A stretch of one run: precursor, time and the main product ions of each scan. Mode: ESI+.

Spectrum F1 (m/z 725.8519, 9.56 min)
(380.254 10)
(409.279 11)
(438.301 14)
(447.303 12)
(467.323 18)
(496.342 14)
(505.348 10)
(525.365 10)
(621.433 10)
(725.851 1000)

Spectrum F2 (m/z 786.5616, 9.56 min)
(337.114 19)
(365.148 12)
(389.260 9)
(563.390 11)
(783.611 49)
(783.891 10)
(784.288 10)
(784.549 17)
(784.617 31)
(786.561 1000)

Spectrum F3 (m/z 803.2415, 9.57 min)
(117.094 65)
(186.130 52)
(365.145 116)
(501.352 55)
(679.481 54)
(799.611 83)
(800.549 62)
(800.614 81)
(801.595 113)
(803.241 1000)

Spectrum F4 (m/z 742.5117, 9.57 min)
(260.247 90)
(621.435 106)
(679.479 92)
(725.517 462)
(725.851 293)
(738.526 108)
(739.585 712)
(740.588 410)
(740.855 100)
(742.514 1000)

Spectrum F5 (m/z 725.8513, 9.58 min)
(380.257 14)
(389.262 9)
(409.278 14)
(438.301 13)
(447.307 10)
(467.324 14)
(496.341 12)
(554.391 9)
(679.477 10)
(725.852 1000)

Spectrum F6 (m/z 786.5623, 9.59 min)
(337.114 10)
(365.146 8)
(505.350 8)
(563.392 7)
(679.483 9)
(783.610 29)
(784.293 7)
(784.558 10)
(784.618 19)
(786.561 1000)

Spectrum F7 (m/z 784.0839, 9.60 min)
(117.094 350)
(337.112 337)
(447.304 445)
(505.344 310)
(563.391 393)
(621.433 294)
(725.516 318)
(725.851 429)
(726.185 392)
(781.602 1000)

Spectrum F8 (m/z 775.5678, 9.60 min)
(337.114 1000)
(338.116 214)
(389.259 172)
(447.309 301)
(505.349 225)
(563.388 162)
(726.510 198)
(772.540 238)
(773.038 225)
(773.536 472)

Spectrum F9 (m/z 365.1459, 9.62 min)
(90.979 202)
(158.970 146)
(184.894 39)
(226.958 78)
(243.108 40)
(300.899 22)
(363.225 24)
(365.147 1000)

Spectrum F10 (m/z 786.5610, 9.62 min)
(337.113 6)
(365.145 8)
(389.264 7)
(447.303 6)
(505.348 8)
(563.393 5)
(621.433 5)
(783.614 17)
(784.617 11)
(786.561 1000)

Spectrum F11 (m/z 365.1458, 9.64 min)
(90.979 208)
(158.968 211)
(163.080 43)
(226.956 88)
(243.105 50)
(363.226 42)
(363.387 58)
(365.146 1000)

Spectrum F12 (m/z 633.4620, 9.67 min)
(158.969 69)
(211.101 303)
(212.103 34)
(226.958 117)
(445.354 88)
(446.364 33)
(630.468 30)
(630.501 32)
(631.458 68)
(633.463 1000)

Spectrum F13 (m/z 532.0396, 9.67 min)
(261.155 193)
(275.170 229)
(529.326 81)
(529.381 97)
(530.370 72)
(532.036 1000)

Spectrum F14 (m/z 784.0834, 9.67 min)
(117.095 490)
(447.304 766)
(505.346 640)
(563.391 538)
(621.434 750)
(679.474 491)
(725.518 624)
(725.850 1000)
(726.182 574)
(781.596 704)

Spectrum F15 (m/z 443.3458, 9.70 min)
(222.914 25)
(240.925 23)
(333.116 38)
(389.183 36)
(441.297 33)
(441.328 34)
(441.358 26)
(443.345 1000)

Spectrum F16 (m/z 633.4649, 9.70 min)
(90.978 50)
(158.968 122)
(211.100 302)
(226.959 438)
(445.356 78)
(630.417 46)
(630.502 135)
(631.467 221)
(631.950 50)
(633.463 1000)

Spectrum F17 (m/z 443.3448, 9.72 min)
(109.106 26)
(179.071 27)
(315.107 34)
(441.330 50)
(443.345 1000)

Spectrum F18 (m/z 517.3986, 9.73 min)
(233.121 1000)
(234.124 165)
(235.136 190)
(251.132 42)
(515.389 74)
(517.399 484)

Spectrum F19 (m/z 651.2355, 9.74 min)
(337.114 1000)
(338.117 217)
(649.514 140)

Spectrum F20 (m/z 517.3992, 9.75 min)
(90.980 34)
(158.970 42)
(231.106 34)
(233.121 1000)
(234.124 172)
(235.135 226)
(236.139 45)
(251.133 45)
(515.396 64)
(517.398 359)

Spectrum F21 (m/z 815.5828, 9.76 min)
(117.095 11)
(389.261 10)
(447.304 12)
(505.345 9)
(634.597 11)
(737.519 10)
(786.569 11)
(812.607 9)
(813.620 14)
(815.582 1000)

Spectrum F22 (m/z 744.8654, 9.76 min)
(725.516 865)
(725.750 46)
(725.851 1000)
(726.185 624)
(726.522 353)
(726.858 104)
(741.600 538)
(742.547 57)
(742.607 327)
(744.864 745)

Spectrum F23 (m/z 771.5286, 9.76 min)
(226.957 258)
(337.116 148)
(725.515 361)
(725.852 330)
(726.181 235)
(745.194 237)
(768.862 142)
(769.542 225)
(769.591 197)
(771.536 1000)

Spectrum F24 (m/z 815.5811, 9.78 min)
(117.094 8)
(337.112 13)
(389.259 6)
(447.302 8)
(505.346 7)
(621.438 9)
(679.475 7)
(813.543 6)
(813.616 7)
(815.582 1000)

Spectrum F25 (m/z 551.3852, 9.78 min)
(265.151 40)
(337.110 25)
(338.108 33)
(339.114 26)
(415.325 47)
(548.397 26)
(548.499 34)
(549.416 91)
(549.467 53)
(551.385 1000)

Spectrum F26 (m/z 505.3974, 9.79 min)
(252.886 73)
(488.447 60)
(503.368 93)
(505.399 1000)

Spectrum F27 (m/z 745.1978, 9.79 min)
(725.516 760)
(725.850 872)
(726.186 506)
(726.517 262)
(726.856 78)
(741.601 407)
(742.608 299)
(743.529 76)
(743.594 113)
(745.200 1000)

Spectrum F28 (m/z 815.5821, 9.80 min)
(337.114 10)
(389.261 6)
(447.304 7)
(505.346 7)
(563.388 6)
(621.430 6)
(634.593 6)
(737.518 5)
(813.573 5)
(815.582 1000)

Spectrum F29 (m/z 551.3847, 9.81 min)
(226.953 14)
(300.899 17)
(337.116 14)
(338.113 13)
(415.327 25)
(548.426 22)
(548.480 30)
(549.420 47)
(549.880 18)
(551.386 1000)

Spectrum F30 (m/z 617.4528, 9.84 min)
(249.119 29)
(331.162 65)
(333.176 133)
(341.212 25)
(477.997 37)
(540.020 69)
(614.500 41)
(615.440 254)
(615.944 78)
(617.454 1000)

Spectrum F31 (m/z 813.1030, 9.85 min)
(117.093 626)
(186.128 549)
(357.290 971)
(389.261 720)
(447.303 1000)
(505.350 793)
(563.390 683)
(621.435 809)
(679.479 769)
(737.517 581)

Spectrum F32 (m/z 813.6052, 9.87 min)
(186.130 510)
(357.287 531)
(389.263 600)
(447.302 1000)
(505.347 843)
(563.391 962)
(621.435 661)
(679.477 561)
(737.521 591)
(795.560 514)

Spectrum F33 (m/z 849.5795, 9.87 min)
(337.115 139)
(814.563 35)
(815.582 1000)
(816.083 908)
(816.585 526)
(817.087 191)
(817.584 61)
(845.605 35)
(846.600 53)
(847.594 63)

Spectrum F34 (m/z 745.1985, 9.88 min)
(409.275 27)
(725.516 222)
(725.850 268)
(726.184 154)
(726.519 75)
(741.600 180)
(742.607 128)
(743.527 41)
(743.610 48)
(745.198 1000)

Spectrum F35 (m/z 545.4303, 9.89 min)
(261.154 1000)
(262.158 189)
(337.109 73)
(543.412 49)
(545.430 650)

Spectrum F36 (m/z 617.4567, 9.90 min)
(331.157 50)
(333.176 216)
(334.179 65)
(477.996 38)
(540.020 109)
(558.031 54)
(614.470 63)
(615.442 352)
(615.942 68)
(617.454 1000)

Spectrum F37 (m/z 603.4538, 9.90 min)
(103.987 76)
(267.141 260)
(317.179 194)
(324.213 797)
(325.217 197)
(469.338 59)
(600.423 60)
(600.496 119)
(601.454 269)
(603.448 1000)

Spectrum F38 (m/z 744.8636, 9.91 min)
(725.516 169)
(725.850 218)
(726.187 128)
(726.524 72)
(726.847 27)
(741.527 36)
(741.601 223)
(742.530 24)
(742.606 109)
(744.864 1000)

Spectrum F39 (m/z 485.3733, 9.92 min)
(158.968 89)
(161.104 64)
(201.094 601)
(202.098 96)
(482.446 66)
(483.377 57)
(483.443 104)
(485.371 1000)

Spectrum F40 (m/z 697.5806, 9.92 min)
(226.958 77)
(321.249 81)
(417.234 63)
(626.436 158)
(627.439 56)
(629.428 56)
(630.431 47)
(694.540 54)
(695.554 464)
(697.574 1000)

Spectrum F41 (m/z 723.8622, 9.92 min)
(409.279 660)
(438.300 374)
(467.326 462)
(467.825 439)
(496.345 439)
(657.466 449)
(703.733 419)
(720.510 1000)
(721.006 452)
(721.503 865)

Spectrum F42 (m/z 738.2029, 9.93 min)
(175.140 464)
(380.254 374)
(409.284 493)
(438.300 750)
(525.365 553)
(621.434 394)
(734.848 629)
(735.180 602)
(735.521 1000)
(736.511 679)

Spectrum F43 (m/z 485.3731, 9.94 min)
(90.979 70)
(158.973 93)
(201.094 940)
(202.098 92)
(216.929 92)
(226.957 74)
(482.424 78)
(483.434 94)
(485.371 1000)

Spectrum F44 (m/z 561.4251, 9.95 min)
(90.977 15)
(158.968 27)
(226.957 29)
(275.130 41)
(330.900 17)
(337.113 13)
(559.414 72)
(559.477 41)
(559.533 34)
(561.427 1000)

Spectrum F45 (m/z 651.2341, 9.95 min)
(337.114 1000)
(338.118 214)
(649.496 131)

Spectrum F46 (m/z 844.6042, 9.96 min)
(563.392 12)
(815.585 22)
(816.082 16)
(823.250 13)
(841.607 30)
(841.939 35)
(842.269 25)
(842.604 21)
(843.071 14)
(844.604 1000)

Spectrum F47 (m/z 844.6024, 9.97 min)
(117.094 11)
(389.260 12)
(447.301 12)
(563.387 11)
(815.581 15)
(841.603 21)
(841.936 13)
(842.270 25)
(842.591 15)
(844.603 1000)

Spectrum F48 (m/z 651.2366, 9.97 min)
(337.114 1000)
(338.117 230)
(339.116 35)
(649.487 83)

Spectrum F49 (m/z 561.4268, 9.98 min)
(90.980 33)
(158.967 32)
(226.959 25)
(240.926 29)
(275.133 77)
(303.201 27)
(558.444 30)
(559.414 87)
(559.531 41)
(561.426 1000)

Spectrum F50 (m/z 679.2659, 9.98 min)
(267.128 35)
(337.114 480)
(338.116 60)
(365.145 1000)
(366.148 264)
(367.155 34)
(676.499 75)
(677.495 110)

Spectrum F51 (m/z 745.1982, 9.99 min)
(262.260 70)
(263.259 19)
(544.520 19)
(725.516 54)
(725.849 68)
(726.182 39)
(726.517 17)
(741.598 33)
(742.609 24)
(745.198 1000)

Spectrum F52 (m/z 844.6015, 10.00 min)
(447.303 7)
(505.345 8)
(563.389 7)
(679.476 6)
(737.517 6)
(841.604 9)
(841.938 11)
(842.272 7)
(842.600 8)
(844.603 1000)

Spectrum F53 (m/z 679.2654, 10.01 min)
(267.129 53)
(337.115 442)
(338.118 107)
(365.146 1000)
(366.149 195)
(367.149 32)
(676.498 43)
(676.959 35)
(677.491 243)

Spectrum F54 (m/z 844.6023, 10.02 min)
(117.094 6)
(389.260 5)
(447.303 6)
(505.349 6)
(563.389 7)
(621.435 8)
(679.476 6)
(842.609 6)
(844.603 1000)

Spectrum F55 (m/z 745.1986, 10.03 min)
(262.260 73)
(438.303 15)
(544.522 18)
(725.512 49)
(725.848 39)
(726.184 25)
(726.516 15)
(741.596 20)
(743.531 14)
(745.199 1000)

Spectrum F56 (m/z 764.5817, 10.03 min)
(625.434 63)
(744.865 494)
(745.199 571)
(745.532 329)
(745.866 165)
(746.201 57)
(762.276 76)
(762.526 79)
(762.781 52)
(764.581 1000)

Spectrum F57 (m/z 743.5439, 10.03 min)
(262.260 1000)
(380.255 207)
(467.323 226)
(544.526 306)
(725.518 394)
(725.846 451)
(740.257 310)
(740.502 236)
(740.581 229)
(741.604 693)

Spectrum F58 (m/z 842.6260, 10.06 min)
(117.095 614)
(175.137 686)
(186.129 582)
(389.262 855)
(447.304 954)
(505.346 736)
(563.388 1000)
(621.435 852)
(679.472 869)
(839.586 615)

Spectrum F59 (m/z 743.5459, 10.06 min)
(262.260 1000)
(447.305 239)
(496.341 335)
(544.522 359)
(725.518 525)
(725.855 377)
(740.264 341)
(740.516 324)
(740.764 243)
(741.606 483)

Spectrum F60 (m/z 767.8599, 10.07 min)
(226.958 80)
(744.863 980)
(745.197 968)
(745.534 636)
(745.871 336)
(746.199 123)
(746.536 81)
(764.582 1000)
(765.050 70)
(765.586 716)

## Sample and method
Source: Homo sapiens
MS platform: impact
Study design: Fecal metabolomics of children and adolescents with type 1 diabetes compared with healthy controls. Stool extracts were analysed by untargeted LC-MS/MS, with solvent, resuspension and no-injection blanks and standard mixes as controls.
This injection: material: feces; extract: methanol-water (1:1); clinical group: type 1 diabetes; method: C18 reverse phase, positive ESI, Bruker Maxis Impact
Data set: SEED Grants - - Fecal
Keywords: GNPS, SEED Grants, Metabolomics, Fecal
